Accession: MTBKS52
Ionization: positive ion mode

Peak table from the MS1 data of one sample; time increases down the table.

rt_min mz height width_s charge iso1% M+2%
17.81 679.640 3.8e1 4 - - -
17.82 102.506 8.2e1 2 - - -
17.82 485.265 2.5e1 3 - - -
17.83 178.990 3.6e1 4 - - -
17.83 124.959 2.5e1 3 - - -
17.83 284.909 8.4e1 4 - - -
17.83 201.979 6.6e1 2 - - -
17.83 156.975 6.0e1 3 - - -
17.83 143.920 2.5e1 4 - - -
17.83 230.873 1.7e1 2 - - -
17.84 456.738 1.7e1 4 - - -
17.85 274.859 6.9e1 6 - - -
17.85 239.888 6.2e1 4 - - -
17.85 147.968 3.1e1 3 - - -
17.85 108.961 2.3e1 3 - - -
17.85 163.993 1.8e1 4 - - -
17.85 368.840 1.5e1 3 - - -
17.86 159.966 4.7e1 2 - - -
17.86 370.826 3.9e1 7 - - -
17.87 254.910 7.9e1 6 - - -
17.87 212.877 2.2e1 4 - - -
17.88 313.811 8.3e1 4 - - -
17.88 341.805 5.8e1 5 - - -
17.88 354.833 5.3e1 4 - - -
17.88 396.733 4.3e1 3 - - -
17.88 286.883 3.3e1 4 - - -
17.88 283.910 2.0e1 5 - - -
17.89 312.806 2.9e1 2 - - -
17.89 124.957 1.6e1 7 - - -
17.89 172.959 8.7e1 4 - - -
17.89 174.956 5.0e1 4 - - -
17.90 201.975 4.6e1 5 - - -
17.90 293.853 4.5e1 2 - - -
17.92 158.000 2.8e1 3 - - -
17.93 130.007 2.2e1 7 - - -
17.93 102.013 1.6e1 6 - - -
17.94 169.979 6.7e1 15 - - -
17.94 176.966 1.8e1 5 - - -
17.94 152.999 1.8e1 8 - - -
17.94 109.021 1.7e1 3 - - -
17.94 275.886 7.3e1 5 - - -
17.94 147.967 6.3e1 3 - - -
17.94 112.957 6.1e1 13 - - -
17.94 262.857 3.3e1 5 - - -
17.95 171.992 6.6e1 13 - - -
17.95 156.972 5.8e1 5 - - -
17.95 127.966 2.3e1 3 - - -
17.96 110.519 3.3e1 14 - - -
17.96 375.798 2.0e1 4 - - -
17.97 304.890 3.7e1 5 - - -
17.97 294.867 1.6e1 4 - - -
17.98 142.963 6.5e1 6 - - -
17.98 453.780 6.4e1 8 - - -
17.98 494.804 3.9e1 3 - - -
17.98 259.886 3.9e1 3 - - -
17.98 256.892 3.4e1 4 - - -
17.99 149.952 3.9e1 8 - - -
17.99 144.983 3.4e1 6 - - -
17.99 127.455 1.5e1 5 - - -
18.00 156.968 5.2e1 7 - - -
18.00 451.785 1.9e1 4 - - -
18.00 305.893 1.6e1 2 - - -
18.00 270.891 2.6e1 6 - - -
18.00 183.982 2.4e1 3 - - -
18.00 300.892 2.1e1 4 - - -
18.02 291.865 1.9e1 5 - - -
18.02 185.918 1.5e1 11 - - -
18.03 139.964 6.8e1 17 - - -
18.03 149.956 3.4e1 7 - - -
18.03 137.987 3.1e1 6 - - -
18.04 114.967 7.4e1 24 - - -
18.04 363.786 6.1e1 4 1 28 -
18.04 453.772 5.9e1 5 - - -
18.04 512.808 3.3e1 6 - - -
18.04 260.870 3.1e1 6 - - -
18.04 117.965 1.7e1 4 - - -
18.05 155.993 2.1e1 5 - - -
18.06 259.890 4.4e1 12 - - -
18.07 260.877 3.0e1 5 - - -
18.08 241.888 4.7e1 5 - - -
18.10 159.968 7.0e1 27 - - -
18.10 146.974 1.6e1 4 - - -
18.10 230.892 1.6e1 5 - - -
18.11 509.720 2.2e1 4 - - -
18.12 115.969 4.5e1 31 - - -
18.13 140.959 2.4e1 5 - - -
18.13 110.521 1.5e1 7 - - -
18.14 156.966 2.2e1 4 - - -
18.15 158.002 1.7e1 10 - - -
18.16 144.982 1.6e1 10 - - -
18.17 304.891 3.4e1 14 - - -
18.17 244.867 3.2e1 8 - - -
18.20 241.886 2.9e1 5 - - -
18.21 156.971 2.2e1 5 - - -
18.22 287.888 8.0e1 10 - - -
18.22 142.962 7.4e1 13 - - -
18.22 318.788 3.2e1 5 - - -
18.22 131.931 1.5e1 7 - - -
18.23 145.930 4.1e1 13 - - -
18.24 263.869 4.1e1 7 - - -
18.26 147.963 1.9e1 6 - - -
18.27 154.990 6.1e1 4 - - -
18.27 115.963 3.5e1 5 - - -
18.27 276.893 2.6e1 4 - - -
18.28 263.866 3.6e1 5 - - -
18.29 139.962 6.1e1 11 - - -
18.29 408.782 3.7e1 5 - - -
18.31 244.871 2.3e1 7 - - -
18.32 142.962 5.8e1 24 - - -
18.32 318.798 2.0e1 3 - - -
18.32 100.930 1.6e1 6 - - -
18.34 112.957 2.2e1 3 - - -
18.34 158.005 1.6e1 14 - - -
18.35 241.884 2.7e1 3 - - -
18.39 186.957 5.3e1 3 - - -
18.39 100.508 1.7e1 5 - - -
18.40 114.968 4.5e1 4 - - -
18.41 115.964 1.5e1 4 - - -
18.42 246.865 7.1e1 10 - - -
18.43 453.779 1.8e1 3 - - -
18.45 182.976 4.8e1 3 - - -
18.45 304.880 1.7e1 6 - - -
18.46 139.965 5.1e1 13 - - -
18.46 146.937 2.3e1 7 - - -
18.47 143.958 4.3e1 4 - - -
18.48 100.930 2.1e1 6 - - -
18.50 128.951 5.5e1 8 - - -
18.50 114.963 2.2e1 4 - - -
18.52 145.935 4.6e1 3 - - -
18.53 258.886 4.6e1 3 - - -
18.56 142.964 3.3e1 4 - - -
18.56 135.947 3.2e1 5 - - -
18.59 263.866 2.4e1 3 - - -
18.59 107.949 1.9e1 7 - - -
18.60 118.943 6.7e1 2 - - -
18.60 107.957 2.1e1 3 - - -
18.60 143.961 5.6e1 11 - - -
18.61 135.943 3.1e1 14 - - -
18.63 128.952 4.9e1 5 - - -
18.63 154.967 1.5e1 7 - - -
18.64 145.935 5.1e1 10 - - -
18.65 117.935 4.4e1 20 - - -
18.65 111.968 2.1e1 7 - - -
18.65 146.939 2.9e1 10 - - -
18.69 135.948 2.9e1 5 - - -
18.70 100.932 2.5e1 19 - - -
18.71 116.950 1.6e1 3 - - -
18.71 143.958 3.7e1 4 - - -
18.71 100.929 2.2e1 5 - - -
18.74 258.882 3.7e1 5 - - -
18.76 142.959 3.1e1 5 - - -
18.76 143.960 5.1e1 12 - - -
18.76 145.929 3.9e1 4 - - -
18.77 158.963 8.1e1 7 - - -
18.78 128.951 4.9e1 27 - - -
18.84 114.965 1.6e1 6 - - -
18.85 145.952 2.3e1 5 - - -
18.85 100.932 2.1e1 9 - - -
18.86 158.960 8.2e1 14 - - -
18.86 146.937 3.3e1 6 - - -
18.87 139.962 2.6e1 6 - - -
18.87 258.883 2.3e1 3 - - -
18.87 263.870 2.2e1 5 - - -
18.87 408.788 1.7e1 4 - - -
18.89 159.967 2.2e1 4 - - -
18.91 145.927 3.7e1 4 - - -
18.93 158.961 7.6e1 30 - - -
18.96 146.936 2.7e1 11 - - -
18.98 186.957 2.4e1 7 - - -
18.99 145.933 5.3e1 7 - - -
18.99 117.935 5.0e1 19 - - -
18.99 107.950 2.9e1 25 - - -
18.99 139.964 2.2e1 6 - - -
19.00 258.887 2.5e1 9 - - -
19.02 118.940 5.6e1 5 - - -
19.02 135.945 4.4e1 8 - - -
19.02 143.960 4.1e1 18 - - -
19.03 113.965 7.3e1 6 - - -
19.04 135.948 4.2e1 6 - - -
19.04 142.958 2.4e1 5 - - -
19.05 100.932 2.3e1 15 - - -
19.09 128.947 3.6e1 3 - - -
19.09 186.955 2.4e1 5 - - -
19.09 142.961 2.0e1 11 - - -
19.10 158.959 6.5e1 4 - - -
19.10 117.936 4.7e1 21 - - -
19.10 145.929 4.6e1 4 - - -
19.14 107.953 1.9e1 7 - - -
19.15 145.933 4.9e1 10 - - -
19.19 146.937 2.6e1 4 - - -
19.21 135.943 3.6e1 4 - - -
19.24 258.881 2.7e1 3 - - -
19.26 263.866 1.6e1 6 - - -
19.27 145.928 3.5e1 4 - - -
19.31 100.933 1.8e1 7 - - -
19.31 142.964 2.3e1 3 - - -
19.34 186.956 2.9e1 4 - - -
19.36 139.966 2.0e1 10 - - -
19.42 142.959 1.8e1 4 - - -
19.42 135.945 4.8e1 14 - - -
